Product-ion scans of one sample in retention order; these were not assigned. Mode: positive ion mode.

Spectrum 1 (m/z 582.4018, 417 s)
582.4008|999
580.5165|9
580.3717|9
538.4209|11
537.5320|10
303.1660|29
302.1628|126
300.1487|9
282.2679|13
271.1142|15
257.1585|13
256.1546|94
173.1310|21
123.0905|8

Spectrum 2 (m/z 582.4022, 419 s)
582.4010|999
579.3978|42
539.4243|109
538.4233|284
302.1634|317
299.2969|57
293.2369|40
284.1509|46
257.1628|56
256.1555|203
243.1929|39
219.1560|44
187.1263|41
152.0482|38

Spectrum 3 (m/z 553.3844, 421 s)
553.3808|615
551.6324|229
551.3651|899
551.3134|90
550.6265|606
319.1743|62
313.1704|138
289.1261|125
274.1607|67
272.1215|90
271.1164|999
215.1244|62
187.1207|49
171.0894|43

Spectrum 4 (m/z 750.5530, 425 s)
750.5525|999

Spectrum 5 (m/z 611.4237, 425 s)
611.4235|999
609.4371|8
609.3879|8
609.3345|11
371.2322|8
333.1794|11
332.1775|35
327.3272|7
319.1748|7
286.1696|9
231.1236|7
214.1378|8
173.1334|30
115.0853|11

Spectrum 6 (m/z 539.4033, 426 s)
539.3967|119
537.3893|999
282.2653|82

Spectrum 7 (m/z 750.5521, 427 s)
750.5525|999
496.3229|6

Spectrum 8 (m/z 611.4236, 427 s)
611.4236|999
609.4614|10
609.4021|32
609.3409|12
608.4230|13
565.5577|14
555.4014|19
333.1938|10
327.3247|13
282.2625|13
231.1217|11
214.1412|20
173.1337|21
115.0880|14

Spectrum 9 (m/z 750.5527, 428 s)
750.5519|999
496.3230|8

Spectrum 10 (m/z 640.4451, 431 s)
640.4446|999
638.4430|18
638.4009|15
637.4315|21
637.3204|8
344.2154|12
311.2038|8
279.2282|11
231.1735|9
209.0615|10
173.1327|33
117.0646|12
115.0850|10
107.9398|8

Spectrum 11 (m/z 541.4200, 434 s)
541.4182|999
539.3986|126
539.3422|52
539.2857|52
538.3921|52
500.2809|50
499.2737|260
311.2814|86
284.2778|58
283.2684|134
259.1512|62
256.2464|90
249.2251|62
248.2224|138

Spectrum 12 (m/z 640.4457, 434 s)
640.4444|999
638.4691|6
637.4741|6
429.2748|6
358.2012|5
310.2970|6
237.0947|6
231.1790|8
174.1360|6
173.1341|29
117.0650|9
115.0848|24
81.0007|5

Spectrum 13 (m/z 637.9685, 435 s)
636.4251|338
427.2976|300
362.2098|238
360.2082|369
357.2031|248
354.1642|287
310.2996|261
231.1797|330
214.1398|484
205.0484|284
185.1136|440
173.1332|999
115.0843|484
81.0017|238

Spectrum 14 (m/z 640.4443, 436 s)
640.4446|999
638.4628|8
360.2106|9
357.2095|12
342.2031|9
316.2123|8
309.1196|9
229.1060|16
185.1136|9
173.1336|21
123.0131|7
115.0868|12
101.0667|8
101.0416|7

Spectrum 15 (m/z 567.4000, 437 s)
567.4019|927
565.5673|97
565.3812|111
536.3798|218
535.3734|466
327.3263|269
311.3035|136
310.2996|999
309.3160|197
299.2944|220
283.2711|222
282.2665|991
281.2827|197
255.1210|110

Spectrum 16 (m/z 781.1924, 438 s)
781.1917|999
779.5504|42
779.4929|42
777.5677|48
644.5389|47
643.5238|39
599.5057|36
535.3743|36
357.0555|72
356.0687|56
355.0598|111
271.1159|65
223.0423|33
184.0530|823

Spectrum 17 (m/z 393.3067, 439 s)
393.3049|524
269.1723|180
268.1678|999
267.1603|68
254.1488|52
253.1447|131
241.1428|54
227.1234|44
215.1253|48
214.1211|32
211.1284|34
183.0992|44
109.0755|37
95.0551|41

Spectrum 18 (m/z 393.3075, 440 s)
393.3075|512
391.2656|96
269.1724|342
268.1673|999
267.1621|104
253.1437|191
241.1438|129
228.1340|86
224.1433|80
197.1116|112
171.0963|75
109.0733|88
107.9364|76
83.0559|89

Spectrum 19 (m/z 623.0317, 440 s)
623.0314|999
558.0148|292
541.0067|95
540.0038|806
477.9857|300
475.9881|190
455.9849|218
415.9644|104
413.9689|133
393.9637|140
352.9342|66
331.9425|130
298.2041|83
289.9302|56

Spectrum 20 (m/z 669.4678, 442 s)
669.4665|999
667.4971|13
667.4114|12
666.4296|14
622.0339|25
574.4908|8
541.4195|10
387.2457|8
311.2078|8
231.1914|9
214.1336|8
173.1323|44
115.0857|11
104.0800|7

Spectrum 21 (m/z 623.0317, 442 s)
623.0309|999
558.0191|202
541.0001|84
540.0037|789
477.9865|263
475.9909|160
455.9822|124
415.9662|115
413.9681|120
393.9641|105
333.9356|56
331.9459|54
289.9305|53
282.2666|58

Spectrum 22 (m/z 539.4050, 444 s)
539.4045|999
537.3864|20
299.2924|39
283.2650|22
282.2678|123
259.1503|41
258.1353|15
257.1364|49
256.2516|18
219.1559|21
217.1425|14
201.1462|14
189.1448|15
121.0737|16

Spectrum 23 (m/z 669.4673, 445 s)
669.4669|999
667.4258|8
667.3605|10
666.4471|11
622.0301|26
573.4803|8
539.4109|12
385.2136|8
231.1822|8
185.1172|8
174.1361|10
173.1314|32
117.0638|9
115.0844|24

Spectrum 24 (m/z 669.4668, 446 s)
669.4672|999
667.4042|15
666.4603|14
622.0258|54
573.4834|34
529.4649|12
429.2449|12
384.2067|13
299.2915|12
295.1411|11
237.1009|11
173.1330|30
132.0760|12
115.0841|11

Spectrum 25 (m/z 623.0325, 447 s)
623.0308|999
621.4375|61
558.0173|322
541.0081|137
540.0047|881
477.9840|348
475.9915|207
455.9831|184
415.9666|127
413.9698|137
393.9620|190
331.9437|91
289.9301|53
269.9244|55

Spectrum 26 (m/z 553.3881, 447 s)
553.3911|181
551.6274|363
551.3506|999
550.6264|758
538.5469|55
313.1674|178
280.2467|62
274.1731|57
262.2405|170
253.0894|78
209.0602|61
149.1094|78
139.0461|58
123.0539|65

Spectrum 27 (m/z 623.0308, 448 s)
623.0320|999
621.4547|64
558.0132|297
541.0075|80
540.0039|822
477.9852|312
475.9896|203
455.9812|180
415.9651|119
413.9762|108
393.9638|260
373.9604|65
351.9497|59
331.9450|96

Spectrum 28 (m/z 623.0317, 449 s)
623.0324|999
558.0122|239
557.4164|60
541.0105|87
540.0040|761
477.9830|238
475.9839|121
455.9805|172
415.9653|131
413.9695|81
393.9660|131
353.9485|57
351.9529|60
331.9431|73

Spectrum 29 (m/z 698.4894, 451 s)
698.4880|999
695.4874|16
650.4148|17
601.5073|16
600.5024|13
599.4971|52
558.4124|25
557.4152|70
421.2411|14
289.2239|12
243.1578|12
214.1411|15
173.1330|73
115.0852|25

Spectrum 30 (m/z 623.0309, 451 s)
623.0327|999
558.0146|278
557.4142|141
541.0070|81
540.0032|900
477.9830|363
475.9876|180
455.9802|140
415.9677|119
413.9705|109
393.9628|180
351.9509|70
331.9482|85
289.9319|121

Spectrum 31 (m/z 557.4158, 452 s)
557.4206|999
555.3807|109
555.3073|164
555.2809|108
554.8638|164
540.4086|228
539.4066|338
305.2275|117
255.1180|124
255.0833|113
204.0445|111
109.0727|111

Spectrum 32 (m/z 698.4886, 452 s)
698.4874|999
695.4590|10
601.5125|10
600.4974|12
599.5063|24
598.4888|8
597.4815|11
429.2782|8
231.1789|17
214.1364|12
185.1131|10
173.1310|40
117.0625|14
115.0834|21

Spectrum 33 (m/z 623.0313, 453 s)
623.0328|999
621.4142|53
620.4475|59
558.0125|210
541.0075|94
540.0046|855
477.9846|330
475.9899|137
455.9818|142
415.9684|144
413.9675|78
393.9617|226
351.9455|77
215.1251|55

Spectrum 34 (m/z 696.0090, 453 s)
694.4772|198
693.4637|362
600.5133|285
599.4990|713
597.4938|286
569.4183|172
449.3003|168
231.1815|371
214.1356|309
174.1350|226
173.1326|999
115.0846|504
101.0696|157
80.9997|181

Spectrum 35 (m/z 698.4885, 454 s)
698.4890|999
696.4717|13
695.4802|12
643.5316|11
600.4915|11
599.5044|22
597.4859|14
415.2587|10
231.1767|17
214.1371|14
173.1322|33
123.0161|10
115.0850|21
81.0018|12

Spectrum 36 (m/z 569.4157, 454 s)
569.4139|999
538.3917|170
537.3899|556
311.3014|91
310.2971|60
305.2319|42
285.1310|148
283.2695|120
282.2735|52
256.1220|56
255.1219|109
253.1038|53
218.0582|40
215.1278|94

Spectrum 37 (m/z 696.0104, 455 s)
694.4501|295
693.4504|309
599.5022|999
597.4861|379
569.4132|392
415.2567|233
414.1609|398
371.2276|233
337.2707|262
231.1790|401
215.1218|212
173.1335|779
115.0854|541
81.0001|167

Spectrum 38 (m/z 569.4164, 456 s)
569.4149|999
539.3934|34
538.3906|218
537.3884|626
311.2993|35
305.2346|39
287.1477|98
285.1337|101
284.2781|21
283.2674|26
282.2682|56
256.1245|25
255.1214|251
253.1064|26

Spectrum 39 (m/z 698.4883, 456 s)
698.4902|999
696.4722|29
695.4988|23
601.5101|19
600.5013|42
599.4996|47
597.4844|41
569.4119|36
532.4692|30
415.2500|21
173.1336|45
161.1163|19
121.0760|19
117.0663|19

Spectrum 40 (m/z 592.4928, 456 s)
589.5548|53
589.4279|34
310.3022|30
245.1365|75
234.1420|45
233.1375|194
216.1284|142
215.1253|999
187.1269|75
145.0422|42

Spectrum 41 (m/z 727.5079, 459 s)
727.5107|999
725.5584|29
725.5063|34
724.5094|24
686.4385|56
685.4409|116
663.4386|26
648.4386|26
647.4215|49
588.4924|28
450.2722|60
449.2721|104
447.2684|22
115.0854|33

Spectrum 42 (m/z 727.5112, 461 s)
727.5076|999
725.5541|22
686.4346|34
685.4371|83
647.4181|37
608.3907|20
449.2690|22
274.1654|19
243.1599|23
231.1808|20
214.1363|22
173.1336|53
117.0648|20
115.0852|36

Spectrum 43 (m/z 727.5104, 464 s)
727.5091|999
687.4440|7
686.4390|25
685.4368|57
603.4178|7
429.2737|9
243.1597|9
231.1787|13
214.1362|21
185.1121|7
173.1331|37
119.0576|8
117.0669|6
115.0853|23

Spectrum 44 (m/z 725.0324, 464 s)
723.4843|204
722.5317|203
721.4374|150
686.4405|495
685.4318|514
607.3880|221
289.2229|238
272.1873|188
233.1552|212
231.1829|153
214.1367|280
185.1172|243
173.1335|999
115.0856|332

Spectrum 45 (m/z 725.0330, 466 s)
723.4755|335
722.5151|241
721.4913|164
687.4401|177
686.4400|476
685.4356|999
663.4661|191
607.3919|161
441.3071|278
233.1608|223
231.1792|184
185.1144|214
173.1314|935
115.0854|599

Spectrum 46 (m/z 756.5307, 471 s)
756.5307|999
754.4741|21
753.5538|42
638.4788|22
637.5075|31
600.5036|20
596.4720|32
595.4750|29
214.1378|28
204.0462|24
185.1149|24
184.0521|40
173.1325|61
115.0848|45

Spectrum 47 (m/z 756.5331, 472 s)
756.5306|999
753.5010|17
639.4833|21
638.4799|45
637.4833|69
599.4989|18
595.4705|37
289.2352|21
231.1750|38
214.1392|27
184.0530|31
173.1301|50
115.0854|27
80.9999|22

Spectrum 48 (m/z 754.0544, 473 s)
752.5538|176
752.4882|127
751.5549|210
638.4847|407
637.4847|999
595.4708|213
243.1620|113
231.1773|368
214.1358|228
185.1118|286
174.1345|164
173.1338|627
117.0636|160
115.0860|457

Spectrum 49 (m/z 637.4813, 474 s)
637.4800|999
635.4642|70
635.4139|38
635.3445|45
634.4547|44
339.1699|39
327.2194|76
321.1677|122
309.1273|40
292.2170|38
291.2215|48
184.8712|60
176.0498|54
133.9919|60

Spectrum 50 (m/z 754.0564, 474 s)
751.5261|178
750.5386|212
638.4838|590
637.4849|806
595.4694|156
272.1835|221
243.1595|143
231.1796|257
214.1393|178
192.9881|118
185.1141|233
173.1340|999
117.0645|355
115.0881|401

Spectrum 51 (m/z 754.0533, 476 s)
752.5231|330
750.5443|299
638.4873|330
637.4815|999
595.4727|295
445.3250|194
233.1585|317
231.1787|229
214.1396|260
185.1135|339
184.0583|240
173.1314|728
117.0647|350
115.0851|455

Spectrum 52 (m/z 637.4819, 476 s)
637.4843|999
635.4088|102
635.3430|60
635.2913|91
634.5128|58
437.1855|51
361.1599|57
341.1976|98
278.1732|80
265.1499|58
184.9601|96
176.0481|56

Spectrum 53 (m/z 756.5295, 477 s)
756.5309|999
754.5582|26
638.4794|50
637.4807|106
599.5128|41
596.4749|17
437.1796|13
231.1762|19
214.1401|12
185.1148|16
184.0542|15
176.0471|16
173.1321|56
115.0835|18

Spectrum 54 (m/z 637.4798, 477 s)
637.4775|999
635.4113|59
361.2228|44
337.2628|57
305.1558|41
184.9599|87
165.0683|41
132.9626|54
121.0376|42
81.0393|39

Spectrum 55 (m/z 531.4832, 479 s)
531.4816|999
529.4086|51
529.3709|53
365.1018|35
208.8737|26
205.0494|21
192.9867|44
184.9608|29
177.0444|23
119.0576|29
104.9708|24

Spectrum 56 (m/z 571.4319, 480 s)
571.4297|999
540.4074|183
539.4072|449
341.1994|41
325.1518|51
325.0800|40
287.1482|70
255.1227|146
252.0411|39
206.0549|48
197.0610|48
191.0101|42
184.9619|56
80.9184|42

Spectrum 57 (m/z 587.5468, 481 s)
587.5502|999
585.4368|54
585.2903|32
570.4806|41
543.4932|33
542.4877|61
307.2319|91
306.2294|135
288.2209|49
260.2222|45
184.9613|54
176.0075|42
173.1142|28
154.0981|30

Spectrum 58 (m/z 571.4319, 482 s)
571.4316|999
569.3291|39
541.4193|32
540.4052|280
539.4036|707
311.1353|34
287.1505|90
256.1222|50
255.1210|280
191.1233|41
187.1295|40
184.9579|51
175.0146|33
161.1095|37

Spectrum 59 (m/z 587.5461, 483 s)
587.5470|999
584.2855|29
542.4863|56
307.2385|64
306.2369|100
291.2163|26
288.2277|34
278.2331|40
260.2196|29
246.2110|34
218.1385|38
184.9583|63
176.0434|55
173.1106|49

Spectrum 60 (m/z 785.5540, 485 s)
785.5536|913
783.5816|105
782.5721|143
766.6193|43
604.5637|51
587.5641|41
586.5539|42
452.3997|51
248.2215|132
231.1926|47
185.0576|51
184.0539|999
173.1330|117
115.0860|49

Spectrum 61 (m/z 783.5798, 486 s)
783.5781|143
766.6193|45
605.5751|30
604.5693|33
587.5610|39
586.5583|46
248.2233|114
231.1860|31
185.0578|66
184.0538|999
173.1350|66
115.0849|54

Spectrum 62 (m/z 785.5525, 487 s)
785.5520|999
783.5718|80
782.5764|114
185.1156|33
185.0544|56
184.0535|994
173.1326|89
115.0869|37

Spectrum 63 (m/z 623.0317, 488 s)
623.0306|999
621.4688|73
619.4429|80
558.0151|279
541.0059|106
540.0048|761
477.9858|376
475.9881|288
455.9782|243
416.9668|73
415.9592|91
413.9681|75
393.9656|187
176.0108|80

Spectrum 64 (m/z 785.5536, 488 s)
785.5541|939
783.5731|73
782.5692|130
185.0543|39
184.0535|999
173.1319|87
115.0851|46

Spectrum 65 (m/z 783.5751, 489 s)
783.5721|98
185.0559|46
184.0536|999
173.1317|97
115.0836|49

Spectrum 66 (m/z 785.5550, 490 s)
785.5555|690
783.5807|92
782.5720|106
184.0539|999
173.1292|42

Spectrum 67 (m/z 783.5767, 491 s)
783.5778|100
781.5449|62
639.4951|45
185.0554|63
184.0541|999
173.1312|46

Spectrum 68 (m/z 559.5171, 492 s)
559.5180|999
557.4952|57
557.4374|129
557.3058|30
357.1936|33
346.9597|35
277.1270|30
218.0575|31
200.9545|32
176.0439|65
175.0135|40
162.0296|48
158.9440|31
133.9930|29

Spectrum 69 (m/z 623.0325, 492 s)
623.0327|999
558.0173|138
540.0049|791
477.9837|348
475.9889|163
457.9788|60
455.9819|90
415.9680|128
413.9884|68
393.9604|181
323.1417|60
269.9193|76
184.9588|71
104.0796|61

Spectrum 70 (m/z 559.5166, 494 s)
559.5161|999
557.4312|110
339.1805|35
242.9304|27
235.1134|40
176.9921|31
176.0425|73
123.0132|27

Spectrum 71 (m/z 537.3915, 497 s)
537.3933|999
535.3991|36
535.3566|39
535.3281|37
535.2741|44
300.2972|32
297.1184|32
283.2661|44
283.2428|36
282.2660|125
281.2810|45
235.1115|32
184.9577|49
162.0300|77

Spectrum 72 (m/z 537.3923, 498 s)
537.3930|999
535.3589|30
369.1973|28
299.2914|36
283.2677|23
282.2677|148
281.2753|23
242.9249|28
204.0405|20
192.9887|23
184.9590|34
176.0472|18
162.0276|29
132.9621|17

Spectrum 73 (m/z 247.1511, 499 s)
203.1302|59
189.0914|55
184.9581|69
165.0913|122
148.0629|101
131.0633|73
124.0612|999
80.9137|59

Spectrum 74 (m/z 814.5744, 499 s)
814.5755|999
812.6064|22
811.4919|36
640.4902|36
639.4947|73
587.5517|24
289.2202|32
289.1268|22
231.1782|23
214.1361|69
175.0159|25
173.1351|111
153.0321|22
115.0833|27

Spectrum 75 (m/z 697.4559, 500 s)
697.4484|168
695.5269|55
695.4620|80
694.4714|62
641.5107|72
640.4985|485
639.4951|999
597.4785|94
575.5015|125
223.0769|93
184.9578|71
176.0446|142
82.9154|63
80.9168|320

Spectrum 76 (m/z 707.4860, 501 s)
707.4781|97
705.6075|138
664.4534|146
663.4515|271
640.5003|496
639.4971|999
608.3921|195
607.3875|327
552.3345|116
551.3245|492
537.3957|111
496.2684|88
495.2611|277
437.1845|91

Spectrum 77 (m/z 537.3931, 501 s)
537.3913|999
499.2713|23
299.2957|37
283.2722|53
282.2660|142
256.2495|27
237.0967|25
184.9586|83
182.0685|25
176.0431|37
174.0285|20
162.0274|23
133.9930|25
123.0161|35

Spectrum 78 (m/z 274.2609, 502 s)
274.2607|999
256.2496|166
254.2287|51
230.1261|66
191.0673|78
184.9575|65
106.0600|77
88.0449|59

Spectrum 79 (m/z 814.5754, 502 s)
814.5741|999
812.5936|32
811.6548|32
438.1932|22
231.1769|24
214.1363|33
185.1135|44
174.1344|22
173.1349|57
172.0185|25
133.9941|22
115.0850|30
81.0001|20

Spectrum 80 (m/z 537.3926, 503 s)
537.3928|999
535.3156|70
499.2722|51
341.2001|64
340.1954|51
299.2944|67
295.1384|66
283.2641|100
282.2668|307
256.2485|51
235.0850|49
200.9556|66
184.9623|215
163.0419|70

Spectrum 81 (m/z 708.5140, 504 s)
708.5195|70
665.4620|103
664.4583|455
663.4542|735
609.3976|71
608.3951|478
607.3914|947
553.3307|62
552.3289|430
551.3270|999
496.2649|212
495.2642|668
439.2005|86
176.0452|57

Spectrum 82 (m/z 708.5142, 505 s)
665.4670|56
664.4561|410
663.4557|804
609.3964|123
608.3959|420
607.3917|999
553.3337|48
552.3304|355
551.3268|969
497.2733|55
496.2677|276
495.2625|759
440.1952|37
439.1958|145

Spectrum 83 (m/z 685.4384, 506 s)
685.4376|999
683.4371|35

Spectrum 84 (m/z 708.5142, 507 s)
708.5197|41
665.4614|64
664.4594|373
663.4545|738
609.4031|71
608.3962|444
607.3906|931
553.3391|70
552.3279|383
551.3271|999
496.2672|255
495.2626|878
440.1998|43
439.1977|165

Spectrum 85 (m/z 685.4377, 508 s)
685.4372|999
683.4334|21

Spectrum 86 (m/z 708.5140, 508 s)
665.4620|70
664.4584|410
663.4550|825
609.3962|91
608.3938|480
607.3912|942
553.3345|83
552.3312|390
551.3268|999
497.2692|43
496.2659|265
495.2617|799
440.2022|38
439.1973|144

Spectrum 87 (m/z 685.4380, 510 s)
685.4377|999
683.4341|12

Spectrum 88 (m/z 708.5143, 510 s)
665.4639|95
664.4583|423
663.4548|806
609.3981|75
608.3948|440
607.3907|998
553.3324|81
552.3300|394
551.3267|999
497.2722|52
496.2672|287
495.2624|761
440.2009|31
439.1983|132

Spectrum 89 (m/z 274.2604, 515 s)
274.2594|999
272.3181|53
256.2480|188
254.2296|65
218.0569|57
215.1526|48
204.0804|48
191.0694|50
117.0427|83
106.0578|67
102.0607|50
88.0480|55

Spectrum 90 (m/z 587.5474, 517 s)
587.5471|999
585.4845|46
585.4203|27
585.2938|20
341.1974|21
303.2185|72
247.1884|28
184.9609|58
176.0505|25
176.0092|25
162.0288|45
160.0114|39
133.9993|25

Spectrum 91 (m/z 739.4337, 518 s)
739.4328|999
737.5293|45
737.4302|43
736.5948|40
736.4964|51
615.4977|115
462.2084|129
461.1973|202
459.1832|205
327.2144|53
184.9583|45
176.0461|55
142.9255|52
124.9091|42

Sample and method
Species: Russula americana or rhodocephala
Acquired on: impact HD
Run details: extract: methanol; material: mushroom fruiting body tissue; setting: wild collected, mushroom festival, rural
Title: Mount Pisgah Mushrooms 2019 Samples
Repository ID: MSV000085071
